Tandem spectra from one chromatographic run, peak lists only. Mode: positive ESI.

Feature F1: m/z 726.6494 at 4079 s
>50%: [453.4022 481.4680]
15-50%: [439.4350 467.4558 509.5044 523.5284 537.5369 551.5592 565.5673]
<15%: [363.3207 364.3679 365.3008 390.2740 425.3747 495.4799 585.6251 667.5327 668.6686 683.4469 691.7246 708.7015 709.6211]

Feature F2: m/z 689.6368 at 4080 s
>50%: [377.3680]
15-50%: [349.3651 359.3457 433.4573 671.7455]
<15%: [239.1289 247.2665 265.2117 267.2543 321.2834 331.3506 339.3419 351.3509 378.3837 405.4589 407.4425 415.4573 597.7653 615.7471 629.4793 654.0345 672.6077]

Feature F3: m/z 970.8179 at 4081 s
>50%: [952.1405 953.0400]
15-50%: [509.5049 527.4455 537.5809 560.4506 910.8245 911.8553 912.9631 930.4088 953.9747]
<15%: [311.2071 568.7039 688.4874 714.2089 718.8135 787.9137 824.5739 826.2557 917.8035 926.8903 934.9382]

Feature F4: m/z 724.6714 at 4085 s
>50%: [689.7076 706.7667 707.6527]
15-50%: [313.1960 339.3777 361.2685 364.3072 425.4102 451.5140 627.6605 666.6749 681.6140 682.5265]
<15%: [362.2409 365.3017 377.4193 386.3192 581.5986 665.4679 683.5438 708.6570 711.8842]

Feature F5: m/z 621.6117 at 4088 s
>50%: [225.1393 239.1859 281.2068 309.2926 347.3577 365.3350]
15-50%: [141.0589 155.1634 169.1152 183.1285 197.1181 211.1519 253.2151 263.2587 297.2090 353.3139 565.3312 603.4620]
<15%: [113.1436 291.3536 341.3617 604.4407]

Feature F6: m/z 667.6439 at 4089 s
>50%: [649.6884]
15-50%: [314.2457]
<15%: [239.2101 240.2137 257.1825 258.1852 311.2645 312.2606 313.2276 315.2528 459.4951 611.5889 647.7651 650.6180 667.6387]

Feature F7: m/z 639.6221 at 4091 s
>50%: [548.6807 583.3077 622.4929]
15-50%: [283.3068 339.7442 400.4486 433.4004 451.4121 457.1012 528.5039 552.5635 582.2843 584.0244 623.3563]
<15%: [181.9868 296.1768 312.3238 384.4229 441.1489 482.4793 581.4422 635.1288]

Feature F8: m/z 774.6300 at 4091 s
>50%: [184.1268 756.8226]
15-50%: [341.3704 495.5644 517.3311 545.3741 546.5851 672.7144 738.7913 747.5513 757.6909 758.7244]
<15%: [187.1812 217.9438 286.3155 467.5373 506.6050 522.4476 601.6357 629.8626 755.8411 769.6238]

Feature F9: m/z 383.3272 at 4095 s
>50%: [365.3556 366.3687]
15-50%: [149.1952 157.0978 327.0826]
<15%: [117.1039 135.0547 137.1799 192.0889 205.1110 213.1648 225.2334 227.2647 231.1881 239.2767 247.2588 257.2620 285.2029 299.3149 301.3501 347.3084 370.3429]

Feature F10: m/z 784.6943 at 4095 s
>50%: [184.0302 488.4461 502.6115 601.7944 602.5883 612.5876 723.7727 725.6595 766.7028]
15-50%: [264.3300 493.5975 500.3011 501.5705 520.5077 529.5635 538.4136 544.3361 574.6750 625.7557 668.4847 684.2178 743.9014]

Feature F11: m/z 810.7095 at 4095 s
>50%: [184.0711]
15-50%: [146.9800 207.9953]
<15%: [95.0844 109.0998 111.9638 120.9648 124.9984 164.0068 203.7947 264.2663 286.3338 294.3142 339.1970 419.7359 509.4026 603.5272 605.5367 625.5117 627.5195 692.7654 787.5146]

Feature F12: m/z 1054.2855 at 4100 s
>50%: [355.1047]
15-50%: [281.0969 341.0513 390.1292 429.1061 503.0935 577.2308 1036.4982 1037.2844]
<15%: [249.0061 250.9103 264.9863 266.9447 326.9245 415.0608 478.2757 574.5813 605.6511 627.4398 967.8922 981.3440 997.0029]

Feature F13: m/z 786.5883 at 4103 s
>50%: [184.0146 768.5537]
15-50%: [485.3599 489.3036 490.1811 504.4915 533.4945 534.2482 687.0055 714.6475 727.7961 752.6434 756.7931 783.6288]
<15%: [241.0685 367.1245 373.3012 445.4111 474.9984 619.5309 666.5670 770.2986]

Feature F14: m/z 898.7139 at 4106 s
>50%: [184.0464 520.5106 569.6232 570.5663 641.6303 670.2889 839.5806 880.0356 881.0190]
15-50%: [464.3438 492.5336 540.6428 591.8302 613.5115 616.5189 617.3883 618.5587 621.6600 642.5715 643.5689 644.5730 671.3991]

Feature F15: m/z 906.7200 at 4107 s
>50%: [183.9913 847.8090]
15-50%: [723.6096 846.6533]
<15%: [185.1289 283.2783 355.0803 563.1401 602.5345 619.6643 621.4504 624.5179 649.6151 650.5822 677.8130 765.8899 845.6027 848.9363 863.7637 874.8896 888.0105 889.0540]

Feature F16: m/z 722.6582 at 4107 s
>50%: [184.0711]
15-50%: [185.0746]
<15%: [124.9988 133.0844 186.0753 291.2266]

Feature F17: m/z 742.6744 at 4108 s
>50%: [184.0711]
15-50%: [468.4072 469.4106 497.4408 683.4891]
<15%: [95.0844 109.0999 146.9799 211.2032 212.2068 239.2336 467.4037 495.4330 496.4377 523.4637 524.4677 525.4719 537.5173 552.5002 553.5023 559.4968 601.5102]

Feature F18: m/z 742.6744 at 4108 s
>50%: [468.4555 469.4640 496.4973 497.4706 524.5095 525.5055]
15-50%: [467.4671 495.5152 523.5151 552.5571 553.5679 683.5576]
<15%: [184.0975 441.3609 482.5133 498.3615 551.5607 601.5687 682.5668 723.7522 724.7235 725.7278]

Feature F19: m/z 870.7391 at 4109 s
>50%: [184.0009 746.7611 853.8304]
15-50%: [487.1847 579.6987 585.6019 586.5328 587.4596 588.5365 603.7954 613.5563 614.5966 627.7080 628.6677 663.5370 669.7427 673.5176 679.7108 687.7842 715.3506 747.5089 811.7631]

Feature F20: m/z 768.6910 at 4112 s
>50%: [184.0711]
15-50%: [468.4069 469.4099 494.4220 495.4266 522.4515 523.4551 551.4878 579.5184 709.5053]
<15%: [95.0847 109.1002 146.9799 467.4035 493.4149 496.4391 497.4412 521.4506 550.4814 563.5308 578.5125 585.5156]

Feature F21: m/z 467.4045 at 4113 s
>50%: [155.0533 239.1541]
15-50%: [109.0267 123.0612 137.0391 183.0809 211.0873]
<15%: [83.0564 95.1252 111.1204 125.0787 139.1426 151.0994 165.1170 179.1595 193.1888 221.1907 238.0062 257.2951 267.2312 295.2211 449.3391]

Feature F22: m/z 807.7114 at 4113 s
>50%: [184.0710]
15-50%: [146.9799 625.5068]
<15%: [106.8925 120.9648 124.9973 153.9820 164.0074 168.8329 178.1578 185.0743 186.0744 244.2328 277.8270 320.6606 372.8170 423.1862 491.8551 579.1251 603.5239 683.7226 724.5481]

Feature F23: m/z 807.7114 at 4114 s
>50%: [628.6945 749.5844]
15-50%: [527.4797 570.5571 637.5992 646.6760 657.7978 677.3545 750.5280]
<15%: [183.9505 317.1539 434.2035 470.4776 524.5608 525.6113 529.4700 531.5840 597.5735 626.7080 653.3701 684.7028 761.9672]

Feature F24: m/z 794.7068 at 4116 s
>50%: [494.4876 495.4999 523.5276 605.6105 777.7145]
15-50%: [493.4793 521.5392 522.5240 549.5554 576.5605 577.5500 604.6211 735.5836]
<15%: [184.0266 548.5593 550.6132 551.6693 566.6526 575.5565 603.5774 648.7299 670.7761]

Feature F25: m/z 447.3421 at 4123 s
>50%: [350.2920 429.8059 431.2123]
15-50%: [173.0536 289.0144 307.1027 353.1990 370.8555 377.1980 410.6936 411.4629 430.4498]
<15%: [110.9754 195.0951 259.2176 297.7915 335.3631]

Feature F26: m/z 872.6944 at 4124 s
>50%: [184.0798 872.7051]
15-50%: [590.2300 687.6008 855.8663]
<15%: [226.1698 441.3848 468.7623 496.3699 532.5223 587.6897 599.6782 608.6980 615.5387 616.8381 617.6536 645.6061 731.3859 840.5209 852.9064 854.0614 854.9125]

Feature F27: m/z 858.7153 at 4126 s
>50%: [183.9913]
15-50%: [184.9918 717.6965]
<15%: [186.0697 509.3839 576.3810 593.5497 594.5923 601.6116 675.7877 799.6382 841.1400 841.8373]

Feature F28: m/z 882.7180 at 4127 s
>50%: [184.1123 864.1711]
15-50%: [479.3978 505.3266 585.5538 595.8602 599.2926 822.5709 823.6948 843.0155 845.9996 865.0703]
<15%: [185.0095 625.4368 626.4713 628.6534 641.4685 742.7659 769.7598 832.6112 841.0107 865.9976]

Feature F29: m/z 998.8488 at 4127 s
>50%: [184.0713 313.2700]
15-50%: [390.0354 537.5172]
<15%: [95.0845 109.1021 111.1165 125.8545 143.9638 158.8436 240.2643 265.2482 286.0331 293.3378 415.3752 447.4858 457.3632 578.5840 720.8646 745.5146 746.5035 786.1709]

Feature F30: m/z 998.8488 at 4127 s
>50%: [537.5503]
15-50%: [313.3445 555.6499 563.6393 981.0963]
<15%: [373.2893 401.3912 409.2975 427.4088 520.4486 535.5815 554.9448 574.6572 581.7811 605.7218 739.8110 871.9055 938.6851 939.8970 962.5164 963.9468 980.2477]

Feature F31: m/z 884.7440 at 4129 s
>50%: [184.0475 537.6158 603.6390 867.0413]
15-50%: [185.0446 602.4894 627.8625 628.6228 629.6333 657.6752 712.0912 825.5542 826.4890 842.3177 856.6682 866.3988]
<15%: [581.6853 631.5872 712.8230 751.7965 824.8081 839.2963]

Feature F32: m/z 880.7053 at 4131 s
>50%: [821.6810]
15-50%: [183.9881 820.7238]
<15%: [535.5775 576.4805 594.7379 675.8193 697.7268 739.7458 758.6418 822.7856 837.6951 862.2278 862.9855]

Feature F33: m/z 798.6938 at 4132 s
>50%: [184.0711]
<15%: [95.0844 107.9224 109.0996 124.9982 146.9801 185.0751 266.9857 311.0569 497.4360 516.4091 517.4005 519.4336 521.4443 522.4520 543.4247 544.4323 570.4523 571.4560 577.5118 599.4730 740.5618]

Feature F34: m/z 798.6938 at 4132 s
>50%: [453.5386 454.5199 516.5403 542.3843 547.4236 627.6156 740.6925 782.1938 782.9342]
15-50%: [184.0956 489.4688 513.5038 515.5941 517.5355 518.4612 541.4730 543.5312 545.5562 571.0887 577.6969 635.7566 655.5934]

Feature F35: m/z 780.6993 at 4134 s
>50%: [481.5334 509.5916 521.4679 535.4847 549.4963 563.5447 780.7061]
15-50%: [493.4229 507.5450 537.5237 591.6766 721.5251 763.1254 763.8910]
<15%: [453.2837 482.4049 495.3372 577.6100 597.4200 636.7162 656.8420 737.7462]

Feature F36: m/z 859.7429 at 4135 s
>50%: [184.0712]
15-50%: [185.0748 186.0754]
<15%: [104.1063 124.9985 187.0786]

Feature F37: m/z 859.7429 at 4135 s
>50%: [184.0225 719.7499]
15-50%: [842.6279 843.7434]
<15%: [185.0934 186.0517 187.0787 474.5260 549.5312 575.6452 577.1207 578.2810 587.3931 589.6913 603.6542 604.5757 675.6832 718.6450 773.6429 801.8295 802.7035 817.8617]

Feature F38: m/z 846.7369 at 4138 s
>50%: [829.7791]
15-50%: [547.5835 548.6292 549.5010 574.6001 575.6079 601.6942]
<15%: [184.0891 536.5806 545.5704 546.5582 550.6171 564.4298 573.6202 576.5410 593.5881 600.6150 602.6824 603.6696 661.5832 787.6725 811.7444]

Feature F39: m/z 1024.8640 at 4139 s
>50%: [563.6889]
15-50%: [339.3358 427.3696 581.6136 964.7252 1006.0153 1007.1353]
<15%: [313.3268 388.0362 448.1114 575.6804 577.6846 741.1627 742.6162 868.8066 951.3398 965.6451 978.0294 990.1018 992.5281 997.9343 1007.9669]

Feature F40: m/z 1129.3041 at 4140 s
>50%: [356.0813 429.8140 1070.3525 1071.0919 1112.1790]
15-50%: [282.0465 342.1417 503.1041 552.5193 714.6583 802.5123 946.9576 969.7214 999.9037 1008.9442 1067.9419 1072.0698 1082.2059 1094.4960 1097.5858 1102.6238 1103.6842]

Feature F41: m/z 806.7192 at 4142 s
>50%: [184.0711]
15-50%: [185.0744]
<15%: [95.0845 97.0999 109.0998 121.0999 123.1156 124.9982 135.1150 186.0754 265.2501 507.4337 509.4515 521.4490 533.4494 535.4654 547.4658 561.4796 575.4979 589.5123 603.5292 617.5453]

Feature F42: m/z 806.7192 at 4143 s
>50%: [624.3729 660.9028 748.6898 788.8529 795.2887 798.4440]
15-50%: [163.0749 184.0785 448.9997 479.6820 490.5132 521.4490 523.6912 524.4705 527.4843 547.8605 582.0188 591.0608 649.5873 659.9263 747.4725 756.7080]

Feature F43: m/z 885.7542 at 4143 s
>50%: [184.0712]
<15%: [104.1063 124.9986 185.0750 186.0756]

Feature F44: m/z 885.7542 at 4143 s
>50%: [604.5471 629.5936 630.6912 827.9396 829.0743 868.7424]
15-50%: [380.2164 468.6952 548.5703 567.6318 574.5942 585.6176 586.6465 601.5077 602.6758 603.7312 605.6775 621.7573 634.6031 680.5992 869.8740 870.7638]

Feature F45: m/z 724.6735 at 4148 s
>50%: [364.3105 705.8286 706.7496 707.6990]
15-50%: [361.2855 425.3432 451.3969 479.5443 666.6132 681.5142]
<15%: [309.2790 439.3926 441.3278 453.4384 507.6117 535.6077 563.5527 627.6440 682.7020 688.7781 689.5963 693.5881]

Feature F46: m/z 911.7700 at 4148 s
>50%: [184.0712 911.7767]
<15%: [95.0845 109.0994 121.1004 123.1144 124.9976 163.1473 185.0749 186.0751 283.0162 291.2267 431.7040 466.3583 549.4856 575.5032 577.5131 633.5278 653.4348 684.9185 767.5933 851.8667]

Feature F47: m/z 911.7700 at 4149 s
>50%: [629.6886 633.6230 655.6833 893.3446 894.0880]
15-50%: [504.6053 521.6993 591.6935 603.7079 631.6929 634.9235 654.6899 656.6031 673.7048 742.6105 774.4547 781.7726 851.3190 852.3187 853.0739]
<15%: [211.1194 537.5565]

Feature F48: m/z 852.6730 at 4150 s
>50%: [184.0712 793.5990]
15-50%: [146.9801 647.6257 669.6074 852.6794]
<15%: [124.9983 164.0065 676.9389 689.6334 711.6190]

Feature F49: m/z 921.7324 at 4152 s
>50%: [905.9075]
15-50%: [576.5892 577.6216 601.5848 602.6481 603.5829 623.5880 863.8464]
<15%: [339.3140 573.5992 574.5615 575.5960 599.6173 600.5848 622.6892 625.4092 626.5216 627.5406 651.5615 862.8263 887.7401 904.9078]

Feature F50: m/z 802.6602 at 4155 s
>50%: [183.9576 784.7450]
15-50%: [472.3805 549.2802 574.4498]
<15%: [518.4443 523.5361 524.8591 545.5994 546.4148 548.5052 550.5463 592.5039 602.5687 604.5857 657.9534 680.5459 692.6693 712.0215 759.3967 760.7555 785.8284]

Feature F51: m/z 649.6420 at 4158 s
>50%: [239.1804 253.2605 375.3729 393.4227]
15-50%: [141.1311 155.0868 169.1372 183.1143 197.2108 211.2388 225.2144 267.2160 281.2863 291.3474 297.2869 631.7051]
<15%: [127.0808 257.2091 295.3419 309.3381 336.8392 593.7050]

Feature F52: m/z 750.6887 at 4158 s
>50%: [184.0711]
15-50%: [185.0746]
<15%: [93.0688 93.9457 95.0848 115.0130 186.0752 234.7754 266.2837 342.2201 361.2677 364.2597 385.3000 387.2848 390.2705 695.4949 704.9891]

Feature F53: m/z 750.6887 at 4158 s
>50%: [451.4659 589.6322 733.7476]
15-50%: [184.0350 364.3509 390.3338 453.4512 465.5070 477.5759 561.5956 732.8630]
<15%: [185.0448 361.3873 387.4200 392.4138 467.3556 481.5243 609.7208 707.6295 708.5695 715.8395 731.6921]

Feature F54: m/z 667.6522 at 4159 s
>50%: [649.6659 667.6490]
15-50%: [311.3181 312.3156 585.5847]
<15%: [203.1387 217.1214 257.0172 283.2961 393.4030 395.3845 407.3962 421.4313 475.4314 503.5636 515.4485 517.6128 531.5989 543.5421 557.6558 571.5750 611.5922]

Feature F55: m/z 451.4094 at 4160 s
>50%: [307.2421]
15-50%: [109.0436 121.0938 123.1036 177.1373 289.3020]
<15%: [95.0834 111.1350 125.1439 135.0931 137.1693 149.1148 163.0909 169.1632 191.1947 193.2380 205.1412 219.1134 233.2280 247.2758 377.4069 433.3797]

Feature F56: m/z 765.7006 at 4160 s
>50%: [322.3573 707.4934 747.6639 748.4850]
15-50%: [184.2196 355.1464 500.4288 502.4649 507.6049 509.4837 519.4558 531.5667 537.5270 567.5360 595.5979 619.7071 641.9419 661.8434 691.0023 698.5996 746.8899 749.1301]

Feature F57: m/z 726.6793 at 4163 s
>50%: [364.2628 667.5376 708.5963 709.6450]
15-50%: [565.6726 666.6104]
<15%: [197.0588 337.3282 363.2777 365.2773 390.2909 438.3275 455.5325 481.5087 564.6798 585.6661 628.6302 668.5464 670.6696 680.5354 683.6188 698.7864]

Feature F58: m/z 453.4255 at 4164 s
>50%: [263.3281 281.2573]
15-50%: [95.0684 99.0754 111.1137 113.1181 123.0633 127.0920 141.1420 155.1427 197.1800 225.1774 239.1087 309.0973 435.2706]
<15%: [137.0820 207.2247 213.1465 297.3175 313.3248 361.4418 411.4319]

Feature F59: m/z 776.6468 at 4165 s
>50%: [184.0227]
15-50%: [591.7200]
<15%: [184.9955 385.4454 392.3351 442.2753 520.6940 538.2513 547.5951 548.5425 587.4531 652.8228 659.8290 690.6772 718.9135 719.8735 720.8252 731.4589 733.7032 741.6298 758.5833 759.8289]

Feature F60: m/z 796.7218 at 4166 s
>50%: [496.4989 497.4737 523.5166 550.5599 551.5394 579.5831]
15-50%: [495.5384 522.5239 524.5461 525.5853 549.5474 578.5944 737.5983 779.7841]
<15%: [184.1447 468.5451 469.5004 521.5332 552.4193 553.5070 577.5674 778.9487]

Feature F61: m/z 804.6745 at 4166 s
>50%: [184.0859 576.6432 604.6978]
15-50%: [521.5058 522.6596 548.6713 549.7024 550.5943 575.5421 592.7709 786.6837]
<15%: [431.9930 523.6154 538.6550 552.9849 561.5427 564.6796 571.2847 578.4594 772.7158 774.5466 779.8127]

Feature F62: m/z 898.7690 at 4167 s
>50%: [881.7681]
15-50%: [599.5388 601.5687]
<15%: [184.0231 551.6052 571.4342 576.5868 577.5025 578.6313 579.5656 597.4330 598.6225 600.5954 602.5643 603.5869 617.5353 625.6287 626.7056 627.6440 645.5619 653.6248 863.8545]

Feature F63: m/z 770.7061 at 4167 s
>50%: [184.0712]
<15%: [109.1008 124.9985 211.2016 240.2373 400.9927 495.4311 496.4379 497.4417 523.4597 524.4686 525.4717 552.5005 553.5038 711.5165]

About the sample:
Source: Homo sapiens
Instrument: LTQ Orbitrap Velos
This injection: time: 24 h; treatment: pandemic H1N1 influenza virus (Cal04); strain: Calu-3; extract: MPLEx chloroform/methanol, organic phase (lipids); method: lipidomics LC-MS/MS, positive mode, C18 column, LTQ Orbitrap Velos; material: cultured lung cells, lipid extract
Study: Human Calu-3 cell lipidome response to H1N1
Keywords: omics, lipidomics, H7N9
